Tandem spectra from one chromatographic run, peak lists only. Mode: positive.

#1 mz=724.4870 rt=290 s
197.120/7|231.890/8|250.156/11|277.029/7|307.145/22|309.125/8|310.264/16|337.274/7|360.259/11|368.840/10|404.422/9|436.772/7|437.130/8|437.193/100|438.190/42|439.208/5|441.019/7|441.220/7|451.201/10|453.173/12|454.160/15|454.198/10|531.966/8|533.233/9|535.013/6|538.839/8|543.263/9|562.385/7|568.791/11|613.829/8|617.027/5|635.092/6|639.114/11|644.684/7|667.498/7|699.184/11

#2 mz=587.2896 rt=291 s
70.027/15|139.042/23|156.980/15|173.075/41|185.216/7|185.853/13|278.159/16|301.204/21|305.028/20|307.044/21|312.671/8|349.112/10|354.651/25|359.067/18|385.898/15|402.288/23|415.183/17|418.705/16|422.210/7|436.348/27|437.190/100|438.193/40|439.183/14|439.729/9|439.846/9|485.314/18|493.124/19|493.283/23|525.005/28|544.330/16

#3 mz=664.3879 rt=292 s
179.051/17|226.956/24|242.178/19|246.095/22|251.114/18|283.142/27|301.166/22|302.089/20|336.219/24|370.140/19|379.221/18|381.261/15|396.697/21|431.838/12|436.211/21|437.193/100|437.987/12|438.193/68|439.191/34|440.196/21|441.316/23|449.023/14|453.155/18|476.118/13|509.184/15|522.150/22|526.222/20|532.810/15|543.810/19|570.738/13|575.401/18|576.179/12|582.894/23|587.191/14|602.808/15|649.279/15

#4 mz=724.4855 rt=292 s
120.984/9|185.129/5|211.100/7|228.803/12|230.845/4|258.104/7|278.886/7|301.115/4|309.149/7|310.268/7|311.118/5|342.718/5|345.094/7|410.663/12|412.912/8|437.190/100|438.193/16|438.262/8|439.207/7|440.180/5|451.936/5|452.203/5|455.195/6|494.769/5|498.187/5|507.206/5|512.062/5|516.280/7|517.867/5|546.355/7|556.859/5|563.400/5|582.783/5|585.842/5|721.319/7|722.335/6

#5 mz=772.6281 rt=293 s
133.076/13|162.814/11|184.067/100|269.958/20|270.056/14|301.222/11|338.283/11|346.982/10|356.294/8|372.179/22|386.884/13|433.717/14|437.193/12|454.185/11|455.156/10|455.789/8|459.326/11|467.132/14|491.226/12|533.136/8|556.601/12|572.203/10|575.816/17|591.132/14|655.106/15|655.789/9|665.027/12|665.258/14|677.729/11|682.445/9|686.959/11|719.013/11|719.168/9|768.566/10|770.382/12|770.586/11

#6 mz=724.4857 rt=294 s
184.075/11|213.750/14|270.122/14|294.215/19|299.140/9|300.190/11|302.127/9|333.925/10|336.891/12|338.917/10|367.836/18|386.919/10|392.283/11|403.159/12|406.120/9|411.159/15|429.208/10|437.191/100|438.197/49|439.197/13|450.833/12|453.164/10|453.244/16|454.185/12|454.257/12|459.790/13|468.862/14|487.279/16|511.310/14|529.843/10|546.849/15|587.780/9|613.163/11|658.130/16|684.516/9|710.524/9

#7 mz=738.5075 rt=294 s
129.056/17|184.067/22|220.153/16|229.123/17|233.129/21|257.114/19|288.919/17|290.914/15|301.125/22|331.186/14|339.162/14|340.275/22|371.113/19|379.915/20|400.901/15|409.169/15|436.148/17|436.780/25|437.189/100|438.193/27|439.175/21|440.685/16|443.278/20|453.167/20|453.774/21|454.176/23|492.162/15|499.147/14|504.776/22|505.049/15|521.137/12|529.115/20|545.022/20|628.132/13|638.767/12|665.700/18

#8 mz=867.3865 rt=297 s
127.081/21|156.091/15|213.160/18|233.094/18|241.918/22|355.149/22|416.692/17|427.252/19|437.193/16|438.191/16|439.207/25|449.242/21|449.385/14|453.167/100|453.913/14|454.167/37|455.167/29|471.130/16|481.102/12|492.841/17|506.798/19|528.351/15|575.229/21|576.031/13|593.140/17|612.025/14|648.331/13|651.216/12|671.755/12|697.932/14|729.867/19|739.076/15|757.990/15|786.746/14|826.780/13|838.912/12

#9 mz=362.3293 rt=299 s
118.039/28|129.053/25|132.095/25|133.101/21|136.002/20|137.104/26|146.110/47|147.114/22|190.144/21|190.946/22|192.121/24|195.937/30|204.077/28|212.243/23|225.158/32|227.013/22|232.079/17|239.184/15|252.774/26|256.259/97|257.265/47|261.921/27|265.106/19|271.064/23|274.273/25|284.811/15|295.934/14|300.289/100|301.017/8|301.288/46|302.286/17|323.150/18|325.242/24|343.912/10|345.313/56

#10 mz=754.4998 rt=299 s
340.279/100|341.283/16|342.286/7|437.190/21|438.195/12|439.199/4

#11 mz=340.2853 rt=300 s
95.081/35|105.062/39|130.925/29|156.029/30|172.936/9|182.185/28|183.177/28|213.989/42|224.747/28|225.042/23|240.226/100|251.751/33|257.254/36|265.096/33|267.063/31|280.067/22|296.249/19|323.225/21|336.401/22

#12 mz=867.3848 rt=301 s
146.088/5|297.682/5|360.059/5|370.898/4|437.187/8|446.543/4|447.355/5|453.166/100|454.168/39|455.169/20|456.160/9|564.803/5|697.727/5|715.555/6|785.180/4|797.043/4

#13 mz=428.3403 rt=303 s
79.080/68|119.078/99|135.072/100|145.005/42|156.978/38|172.931/39|222.216/42|230.241/48|271.172/57|292.733/52|294.874/45|299.239/21|307.085/45|313.027/49|315.104/59|327.222/51|349.209/49|349.919/54|350.944/52|357.226/38|369.941/35|370.213/32|420.907/34|424.137/21|425.359/58

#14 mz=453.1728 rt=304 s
188.914/22|191.141/19|201.124/18|228.999/22|257.261/21|270.275/18|290.972/21|295.117/23|301.284/13|319.160/20|338.009/16|343.157/14|344.311/100|345.319/69|347.849/16|348.187/20|375.210/23|388.349/18|390.807/20|411.103/10|413.268/21|422.978/20|450.374/18|451.184/14|451.382/20

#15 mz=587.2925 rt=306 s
94.056/18|120.073/47|128.959/18|134.992/18|172.087/20|173.072/37|193.041/20|260.230/18|287.018/20|299.050/27|309.020/17|316.111/23|332.933/14|357.214/20|368.198/12|368.679/17|381.125/13|382.844/15|401.004/17|405.242/19|420.335/24|429.266/15|437.193/100|438.192/33|439.204/32|458.272/15|464.975/12|471.169/15|487.076/15|500.231/19|503.940/19|525.123/15|538.122/15|552.815/19|568.961/16|572.302/17

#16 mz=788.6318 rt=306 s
184.067/100|185.075/18|200.131/17|216.089/17|227.112/19|227.145/20|232.129/21|251.117/17|275.128/18|309.124/22|336.912/17|354.306/21|374.170/24|404.241/15|414.729/22|437.192/34|450.875/20|451.352/16|466.108/15|482.189/24|503.199/15|504.356/19|505.482/26|515.289/16|518.746/16|526.345/17|531.782/20|551.576/22|579.790/20|602.524/17|605.555/81|606.554/19|607.702/17|648.072/17|714.394/19|737.081/21

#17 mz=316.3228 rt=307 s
135.080/47|136.081/43|140.975/30|174.896/42|179.102/32|209.148/40|210.892/26|219.080/34|221.170/25|233.066/41|233.103/31|237.071/29|255.108/33|256.261/100|257.740/15|270.265/26|274.267/39|298.309/61|300.286/17|316.318/46

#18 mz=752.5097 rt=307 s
182.075/22|199.027/23|226.965/17|235.036/19|251.028/24|282.974/20|337.259/19|338.668/27|339.184/19|340.273/19|340.824/11|341.199/23|342.913/15|361.812/6|368.305/21|395.212/14|399.694/25|419.051/21|431.846/8|437.189/100|437.292/7|438.124/17|438.201/49|439.192/20|452.710/5|453.159/22|454.172/27|467.045/29|530.031/4|537.159/21|578.540/13|604.279/18|629.234/23|661.369/20|688.206/35

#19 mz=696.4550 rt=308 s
107.959/18|156.106/20|197.126/17|201.112/14|213.998/18|216.101/14|234.953/16|239.775/13|284.221/19|287.932/17|288.929/18|297.947/6|305.912/11|404.882/14|409.160/100|409.394/16|410.159/24|419.247/15|428.949/14|431.115/18|437.192/40|438.182/18|453.172/21|455.156/6|493.248/19|505.049/6|530.847/16|540.896/14|544.372/15|550.143/14|572.122/21|589.015/14|597.320/16|636.341/10|659.299/20|694.457/10

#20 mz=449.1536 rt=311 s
108.939/13|110.877/11|149.019/9|159.078/10|164.012/7|175.014/18|207.147/9|212.101/11|233.148/8|260.990/9|263.231/7|267.086/9|307.009/8|322.249/8|337.021/100|339.027/6|339.668/8|340.262/7|340.413/13|355.052/7|360.928/9|391.393/9|393.088/26|394.098/10|395.095/11|411.882/6

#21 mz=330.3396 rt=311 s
101.943/67|102.087/96|106.077/76|123.107/67|133.099/91|146.064/16|150.129/100|158.925/16|177.036/75|182.940/75|219.048/65|221.167/20|237.167/78|270.269/38|284.291/87|288.162/95|311.835/51|312.322/58|313.204/58

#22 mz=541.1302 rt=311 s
104.103/16|127.069/17|127.991/10|201.033/13|215.251/10|217.126/12|226.950/12|268.082/12|304.990/10|319.872/8|325.877/11|331.034/12|337.150/4|343.994/6|350.210/5|353.068/6|357.143/13|367.214/10|369.306/4|370.837/11|437.046/8|437.189/100|437.235/12|438.198/23|438.239/11|438.291/7|439.187/10|442.654/9|485.235/7|494.322/11|517.469/8

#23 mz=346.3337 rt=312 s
102.083/31|118.056/20|119.061/25|125.073/26|187.067/22|189.996/26|200.140/19|213.872/24|214.274/15|240.265/19|253.775/16|256.256/16|270.076/15|283.021/14|284.289/100|285.295/75|305.755/16|328.104/18|328.313/28

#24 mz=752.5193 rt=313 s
133.076/11|134.997/11|231.959/9|288.912/13|307.214/13|308.670/10|312.833/9|322.199/11|335.176/12|335.923/7|338.269/14|341.949/12|418.514/5|426.878/9|435.376/9|437.191/100|437.237/13|438.194/25|439.213/16|453.169/21|483.934/8|485.997/6|492.024/7|508.784/9|529.129/7|552.796/7|592.748/10|621.120/6|660.372/9|663.689/13|672.090/11|700.215/15|712.030/12|721.843/9|726.361/9|749.737/13

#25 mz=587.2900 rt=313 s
112.080/15|119.079/14|120.082/4|172.089/26|173.075/47|197.089/12|253.170/8|255.897/9|264.122/14|295.818/16|315.103/16|320.071/13|338.170/14|340.982/13|347.033/9|348.870/20|385.839/11|388.909/15|389.153/14|402.192/18|423.064/13|437.191/100|437.250/15|438.196/27|450.385/9|454.350/10|455.092/11|464.808/14|481.748/5|490.287/10|495.814/17|535.795/17|536.301/16|538.123/10|539.055/12

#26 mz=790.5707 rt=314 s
154.999/21|158.099/32|184.070/100|195.106/29|262.111/21|267.118/29|339.840/18|365.295/29|381.234/21|414.494/17|421.261/29|424.284/22|428.190/30|437.188/69|438.211/26|453.167/23|479.027/29|483.146/20|510.271/23|517.849/21|526.309/33|526.820/25|548.785/32|582.139/28|586.964/26|598.239/19|605.546/94|606.544/39|607.535/23|658.073/19|660.591/29|662.935/29|728.051/18|733.327/24|740.185/30|745.292/27

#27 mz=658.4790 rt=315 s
114.005/14|136.997/12|143.822/9|144.070/9|208.814/15|211.270/8|241.100/19|241.129/10|244.259/100|245.156/9|245.263/33|246.257/10|310.939/10|372.210/10|389.050/9|389.227/10|404.105/7|411.223/7|416.871/11|434.015/6|437.067/6|437.195/17|437.803/9|438.191/21|439.199/7|476.218/13|507.838/11|518.791/9|521.146/10|525.136/7|525.519/12|554.809/9|598.219/10|611.341/7|616.053/8|655.360/12

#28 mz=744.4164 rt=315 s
94.973/24|309.125/15|329.273/11|330.328/12|333.201/19|376.104/15|376.988/5|394.200/20|413.300/16|437.187/100|438.195/22|438.245/22|439.195/21|441.228/9|453.170/32|454.177/14|455.156/16|493.203/13|500.165/10|520.750/14|524.375/9|532.865/11|550.194/12|592.225/12|593.722/11|608.771/11|613.493/18|614.750/11|620.624/20|636.967/11|652.694/9|683.162/16|702.005/15|734.663/13

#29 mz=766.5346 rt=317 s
164.831/9|182.121/11|212.098/18|255.264/10|309.720/12|311.120/13|323.325/19|353.277/8|354.194/10|354.292/57|354.804/7|355.302/7|356.354/11|370.795/7|418.880/11|432.012/9|437.190/100|438.191/49|439.186/12|439.196/11|440.689/8|447.005/11|456.800/7|457.051/10|481.189/9|495.172/15|549.727/8|582.918/9|605.262/9|611.986/10|630.232/9|658.813/7|671.869/7|681.952/9|716.886/11|763.418/9

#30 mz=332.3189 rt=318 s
84.050/26|102.085/52|106.080/33|112.984/21|187.089/31|187.138/25|191.047/17|215.015/33|222.242/8|224.857/23|232.997/25|237.075/18|243.086/29|256.145/25|260.931/20|268.290/25|270.274/100|271.277/50|284.294/31|286.307/17|295.185/18|296.862/6|303.134/30|312.323/17|313.009/10|313.330/35|314.158/5|314.302/20|330.270/18|330.334/50|332.320/30

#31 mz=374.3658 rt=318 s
102.085/7|119.081/19|121.058/25|129.896/5|134.992/9|136.072/20|163.828/7|204.069/20|213.922/22|232.117/37|243.052/33|266.134/20|276.899/21|310.852/16|311.301/32|312.067/18|312.112/8|312.320/100|313.002/9|313.322/7|314.299/22|314.327/22|341.125/17|341.239/20|353.168/24|356.342/20|357.146/18|359.338/36|359.783/29

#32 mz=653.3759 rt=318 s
123.085/9|240.089/10|241.100/11|242.103/7|259.878/6|275.904/7|276.178/13|282.904/7|283.282/7|299.098/9|311.146/8|330.675/7|373.893/10|376.243/8|381.976/11|429.806/8|437.191/100|437.234/9|438.191/24|439.205/7|440.188/9|469.887/11|478.122/8|481.984/10|489.209/8|501.158/8|514.121/7|518.325/10|519.281/7|524.790/7|528.022/11|537.329/7|587.967/10|624.178/9|637.304/8|651.775/7

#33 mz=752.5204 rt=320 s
107.965/11|170.909/8|173.101/8|232.253/11|253.883/8|315.905/7|325.077/5|333.009/5|335.140/7|336.131/9|367.259/6|432.839/6|436.917/6|437.108/7|437.190/100|438.191/30|439.195/9|453.176/6|454.172/8|455.207/7|460.874/7|471.169/9|483.890/7|530.754/6|542.062/5|549.942/7|560.287/12|575.305/7|582.495/5|601.596/5|638.816/8|684.052/7|690.347/5|723.511/7|750.532/7

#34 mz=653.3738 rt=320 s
221.128/16|225.033/22|231.105/13|241.106/30|265.151/19|282.071/16|290.995/16|311.120/16|333.913/18|368.316/22|370.071/20|377.143/23|405.226/15|415.965/23|419.821/13|420.037/14|427.248/15|437.187/100|438.193/31|438.424/14|439.200/30|457.140/17|516.229/17|518.818/14|521.155/14|537.186/13|563.352/14|578.722/16|593.324/13|593.853/13|599.232/13|604.904/15|614.336/13|616.167/21|628.071/13|638.334/14

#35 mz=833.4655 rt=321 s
125.873/27|134.995/19|147.136/24|184.067/17|186.241/12|202.078/18|226.944/19|239.966/27|248.896/28|294.222/20|328.400/18|329.063/13|331.899/27|359.889/16|363.157/12|394.204/17|396.915/20|419.238/20|434.878/18|437.190/100|438.149/11|438.194/22|438.857/19|453.159/17|463.222/11|465.198/20|527.240/14|636.104/15|671.894/18|674.237/18|692.727/23|752.976/20|785.971/17|786.902/16|791.043/19|803.080/14

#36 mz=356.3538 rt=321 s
62.087/11|102.085/39|113.100/28|115.085/41|130.998/30|154.928/35|182.112/29|188.917/28|218.124/29|225.983/29|244.219/42|281.040/27|287.139/29|312.326/38|323.117/30|323.218/34|332.806/25|336.175/24|336.332/33|338.340/49|340.332/11|352.877/4|356.351/100

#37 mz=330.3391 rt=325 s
102.083/37|106.083/39|107.994/10|119.083/44|121.097/46|134.995/48|186.909/34|228.915/58|229.104/34|274.890/34|275.025/37|286.305/45|287.173/38|287.305/53|287.831/31|299.077/26|312.323/100|313.192/36

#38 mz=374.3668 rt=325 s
104.992/22|107.076/35|150.114/32|158.940/28|210.993/34|211.109/21|226.920/24|239.088/24|242.918/31|246.082/33|260.947/21|264.274/26|268.293/24|268.763/32|269.268/34|273.108/30|289.122/31|310.894/24|310.922/18|312.112/8|312.323/100|312.390/10|313.320/31|319.679/47|354.358/27|356.344/32|372.237/23

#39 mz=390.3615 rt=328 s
97.982/15|132.109/20|146.112/19|149.024/22|162.122/17|172.944/13|175.008/20|176.012/43|178.044/21|181.024/16|185.891/18|190.962/17|191.067/17|193.021/24|194.936/20|206.975/21|266.273/21|276.066/17|284.315/15|285.295/33|302.286/14|312.988/18|314.207/20|316.843/14|323.951/17|327.186/14|328.315/100|329.316/13|330.125/20|332.135/18|344.090/16|360.149/21|367.942/16|369.168/20|371.036/14|374.131/14

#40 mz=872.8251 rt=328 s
65.998/7|223.097/6|269.151/9|280.140/9|300.790/14|306.141/11|313.227/9|318.198/14|355.156/9|437.188/20|438.193/12|448.736/5|452.207/12|453.164/68|453.244/16|453.778/9|454.172/33|454.418/5|455.164/100|456.169/14|457.170/12|457.181/10|463.278/14|470.845/6|475.437/5|516.157/15|549.485/8|576.317/9|613.863/10|641.243/7|732.207/10|764.721/6|786.043/10|827.839/8|832.924/6|846.593/12

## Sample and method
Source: Homo sapiens
Instrument: maXis
Extract: ethyl acetate then methanol
Clinical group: cystic fibrosis
Material: sputum
Dataset: Old Sputum Longitudinal
Accession: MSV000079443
